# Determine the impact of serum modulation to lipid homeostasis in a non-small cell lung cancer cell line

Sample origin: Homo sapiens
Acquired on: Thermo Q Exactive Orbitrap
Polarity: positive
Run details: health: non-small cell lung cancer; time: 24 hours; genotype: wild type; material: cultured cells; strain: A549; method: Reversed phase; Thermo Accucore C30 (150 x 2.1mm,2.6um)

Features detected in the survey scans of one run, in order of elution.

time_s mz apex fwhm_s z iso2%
1111 828.627 1.6e5 7 - -
1111 594.159 1.1e5 3 - -
1112 824.614 2.6e5 4 - -
1112 587.273 1.8e5 5 - -
1112 826.617 1.6e5 5 - -
1112 698.358 1.5e5 5 - -
1113 665.459 5.6e5 9 - -
1113 827.564 4.4e5 14 - -
1113 702.213 3.5e5 948 - -
1113 819.617 3.4e5 6 - -
1113 607.390 3.1e5 9 - -
1113 762.412 2.7e5 75 - -
1113 1097.634 2.3e5 6 - -
1113 675.507 2.1e5 71 - -
1113 572.326 2.0e5 9 - -
1113 730.532 1.9e5 9 - -
1114 805.356 9.1e5 6 1 -
1114 692.520 5.1e5 6 1 -
1114 630.329 1.7e5 10 - -
1114 556.172 1.5e5 5 - -
1114 285.184 1.5e5 8 - -
1114 801.326 8.7e5 5 1 -
1114 798.254 6.0e5 6 1 -
1114 712.337 1.8e5 9 - -
1114 372.100 1.6e5 7 - -
1114 411.361 1.6e5 6 - -
1114 556.440 1.4e5 7 - -
1114 477.477 1.4e5 5 - -
1115 624.235 5.3e5 8 1 -
1115 338.216 2.2e5 5 - -
1115 740.552 1.7e5 2 - -
1115 1146.322 1.2e5 5 - -
1115 743.623 5.0e5 9 - -
1115 879.687 4.0e5 10 - -
1115 742.619 3.4e5 10 - -
1115 922.288 1.9e5 3 - -
1115 857.684 1.4e5 7 - -
1116 862.630 7.5e5 14 1 -
1116 745.630 6.5e5 11 - -
1116 867.647 5.7e5 14 - -
